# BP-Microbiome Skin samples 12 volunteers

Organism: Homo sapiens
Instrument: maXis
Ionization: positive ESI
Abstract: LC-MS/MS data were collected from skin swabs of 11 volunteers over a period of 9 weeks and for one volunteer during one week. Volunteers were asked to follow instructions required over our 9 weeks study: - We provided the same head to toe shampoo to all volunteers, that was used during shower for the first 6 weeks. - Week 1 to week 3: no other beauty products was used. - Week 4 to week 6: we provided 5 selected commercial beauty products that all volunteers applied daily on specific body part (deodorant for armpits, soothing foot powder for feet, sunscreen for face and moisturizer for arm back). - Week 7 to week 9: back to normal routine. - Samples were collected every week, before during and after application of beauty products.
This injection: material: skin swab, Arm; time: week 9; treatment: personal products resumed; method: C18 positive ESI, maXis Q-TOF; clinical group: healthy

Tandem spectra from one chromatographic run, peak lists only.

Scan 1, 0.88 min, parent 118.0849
118.0851 100
88.5239 26
96.0117 22
84.5391 19
80.7371 2
81.6021 2
103.1582 2

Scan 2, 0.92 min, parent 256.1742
239.1449 100
95.0576 41
133.0802 39
240.1622 39
219.1313 35
114.0859 31
219.2166 30
134.0837 25
95.0828 23
143.1116 23
76.0745 10
241.1490 7
245.9702 4

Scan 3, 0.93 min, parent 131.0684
111.0236 100
113.9594 99
85.0479 84
102.0546 70

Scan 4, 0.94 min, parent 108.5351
88.0065 100
87.0153 94
90.9478 90
77.9990 29

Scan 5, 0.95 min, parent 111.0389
96.0077 100
111.0404 56
99.0101 48
87.0021 47
88.0225 44
79.0151 43
106.0267 42

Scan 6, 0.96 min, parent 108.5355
98.5127 100
88.0196 65
97.5121 58
90.9474 43
86.9996 42

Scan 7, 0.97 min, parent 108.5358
98.5095 100
97.5252 38
87.0042 32
97.5076 30
99.1160 15
104.2169 11
89.5030 8

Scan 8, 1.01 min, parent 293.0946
132.0634 100
161.0674 51
160.0625 48
293.0976 45
134.0469 41
84.0426 39
274.1650 39
159.0873 31
225.0593 25
236.7579 15
280.8810 15

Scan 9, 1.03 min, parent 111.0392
91.0252 100
97.0037 82
93.0698 78
81.9310 74
97.0292 72
99.0150 64
74.8742 42

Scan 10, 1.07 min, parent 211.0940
195.1231 100
169.0886 52
165.0265 51
105.0506 46
195.1009 44
125.9850 41
151.0646 41
195.0787 40
151.0353 37
175.0995 37
167.0706 35
137.1161 29

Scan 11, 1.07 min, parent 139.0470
102.9700 100
84.9603 91
115.9685 89
93.0429 86
120.9812 83
116.9672 77
120.9511 77
114.9688 51

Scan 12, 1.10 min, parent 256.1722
239.1475 100
133.1256 53
185.1409 46
134.0976 42
219.2049 40
232.9923 40
133.0843 39
240.0114 39
163.0721 38
195.1260 38
129.1215 32
237.9646 30
239.1867 28
196.1103 26
238.2253 24
252.9625 23
107.9948 4
155.9015 4
232.2677 4

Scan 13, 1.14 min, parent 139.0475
102.9673 100
139.0491 64
121.0365 59
80.9444 54
124.0491 51
120.9840 46
93.0429 44
116.9661 40
117.0307 38

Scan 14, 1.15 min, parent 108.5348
98.5112 100
97.5134 58
86.0021 28
87.0042 28

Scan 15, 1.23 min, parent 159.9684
141.9585 100
159.9664 51
125.9895 43
113.9607 40
102.0507 37
125.9561 32
143.9905 32
97.9645 30
89.9436 29
133.0843 28
99.9489 28
131.9720 28
116.0542 27
108.9534 26
138.9824 26
146.9612 26
115.9728 23
132.9696 23
107.9452 23
89.9587 22
117.9788 17
99.0546 17
142.9547 12

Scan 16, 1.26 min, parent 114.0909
114.0903 100
110.9379 42

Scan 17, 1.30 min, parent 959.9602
959.9623 100
316.0400 43
592.0023 42
249.0601 40
958.0248 40
884.5171 38
446.8401 37
832.7609 30
838.4730 30
701.2452 29
387.0034 28
850.8251 27
690.9653 26
502.8662 26
773.8971 25
783.8835 25
472.9146 24
815.6398 23
957.9571 19
777.9395 18
912.1206 18
589.1182 17
645.8875 17
586.8333 9
666.2234 9
165.0111 4
611.2619 4
937.5596 4

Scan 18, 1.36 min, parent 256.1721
239.1497 100
89.8663 32
174.9840 28
117.0888 27
197.1836 23
89.0521 22
168.0280 21
168.1492 20
241.2048 19
138.0653 17
111.0761 17

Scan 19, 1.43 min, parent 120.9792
84.9570 100
88.0251 54
102.9701 52
79.0135 37
120.9816 34

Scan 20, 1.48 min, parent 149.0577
130.9850 100
87.0413 70

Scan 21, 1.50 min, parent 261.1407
261.1374 100
190.9992 38
142.9403 32
161.9989 30
132.0996 29
82.9400 27
86.0933 25
225.1009 24
227.1665 24
243.1566 24
157.0826 23
243.1845 23
160.8774 19
197.8595 12
196.9071 12

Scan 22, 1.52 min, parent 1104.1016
183.0995 100
925.4130 45
969.4601 38
649.1248 38
181.0839 37
620.1703 34
934.0445 34
1039.9529 34
694.9946 33
1038.9467 33
1065.7408 32
521.8815 31
1008.9417 30
1040.7095 29
1083.2827 28
959.8715 26
762.8432 26
849.8163 25
764.9365 23
187.9837 22
944.0227 22
978.6300 22
1025.5278 22
1085.0828 21
931.7736 20
185.8529 17
1037.8768 13
649.7986 10
318.3554 5
349.1589 5

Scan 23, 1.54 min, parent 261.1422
86.0961 100
130.0538 93
198.1147 77
244.1102 73
84.0426 70
132.1025 70
173.1583 65
155.9809 61
125.0941 51
224.8892 51
245.0664 45
141.0642 44

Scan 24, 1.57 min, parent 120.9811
90.5253 100
99.5301 97
94.2897 69
84.9710 60
102.9726 43
99.5460 14
84.9545 13

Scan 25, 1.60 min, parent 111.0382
104.8897 100
98.8628 82
100.0325 79
87.0035 78
88.0215 75
111.0384 58
96.0000 36

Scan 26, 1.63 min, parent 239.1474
239.1484 100
163.0788 63
89.0611 55
133.0791 51
228.0305 50
195.1227 45
136.0893 41
151.1454 36
179.0996 35
204.0934 34
141.0879 31
193.9477 31
214.9726 31
134.9900 28
203.0808 4

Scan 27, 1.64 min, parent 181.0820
159.9668 100
177.9790 62
100.0882 53
113.9614 48
86.9357 47
157.9710 45
141.9569 42
131.9767 38
176.9829 37
89.9417 36
97.9695 33
161.8777 29
143.1069 26
137.0953 20
143.9142 19

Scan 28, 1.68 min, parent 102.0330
88.0211 100
79.0140 36
100.0325 25
91.0898 23

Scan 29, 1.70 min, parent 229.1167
183.1129 100
229.1133 84
183.1690 49
155.0043 39
118.0879 36
119.0870 35
193.1247 33
84.0428 32
98.9973 32
116.0737 31
159.9737 27
213.0881 26
221.8471 26
159.0573 25
138.0887 25
163.1473 24
91.0537 22
188.9800 22
211.1078 22
211.0587 20
211.1367 19

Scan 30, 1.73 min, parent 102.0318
88.0188 100
97.0273 61
102.0307 48
97.0410 44
100.0325 39

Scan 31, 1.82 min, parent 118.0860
118.0844 100
107.5140 36
76.5156 4
104.7269 4

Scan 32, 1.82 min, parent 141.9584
124.9617 100
97.0684 99
123.9429 82
106.9644 74
113.9586 72

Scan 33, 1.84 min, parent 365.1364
321.1251 100
217.0850 56
203.1827 44
267.1077 42
324.0060 41
346.2122 40
154.0454 39
267.1564 33
324.1169 33
359.2417 28
203.2026 19
141.1682 5

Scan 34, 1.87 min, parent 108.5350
96.0077 100
86.0039 89
90.9499 74
99.1317 32
99.0546 16

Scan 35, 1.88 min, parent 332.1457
149.0572 100
277.1782 52
151.0743 48
239.9958 45
150.0645 39
314.1696 34
315.9657 33
241.9677 30
207.0346 28
279.8821 28
328.7571 27
206.0489 26
199.1451 25
170.0723 24
241.0718 24
270.9419 16

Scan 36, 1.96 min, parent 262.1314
262.1339 100
170.0517 20
227.0978 17
101.0580 16
243.0297 15
144.1003 14
218.0409 14
227.1278 14
151.0818 13
195.2093 12
259.9277 11
155.1082 11
143.0712 11
105.0669 10
194.9816 9
260.1200 8

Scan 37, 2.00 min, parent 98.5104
98.5124 100
89.5028 35

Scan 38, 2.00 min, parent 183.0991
159.9668 100
165.0898 68
183.0971 68
123.0766 64
141.9585 56
142.0930 39
97.9693 37
161.9659 36
137.0206 34
166.0966 34
167.1013 32
113.9578 31
124.0888 31
125.0295 30
89.9359 29
125.0628 28
117.9333 27
143.9950 26
177.9750 26
99.0426 25
133.0267 23
155.1105 23
137.0951 22
149.9888 22
122.9708 20
137.0602 20
131.9741 19
95.0826 18
136.0705 18
133.9639 9
156.1347 8
153.9983 4

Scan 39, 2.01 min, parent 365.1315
365.1310 100
321.1199 72
295.0989 61
349.1920 52
181.1028 48
258.8387 48
189.0343 47
312.1537 45
176.1083 42
286.0717 41
166.0878 40
361.8116 39
167.0679 37
208.1027 37
243.0944 36
251.0686 36
321.1527 30
345.1251 29
163.0429 23
322.1082 22
254.0382 19
254.2093 19
291.1170 17
254.2791 17
300.7433 6

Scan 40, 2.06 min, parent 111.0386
99.0098 100
87.0041 94
88.0270 77
100.0283 68
91.9816 60
77.9920 55
87.0672 28
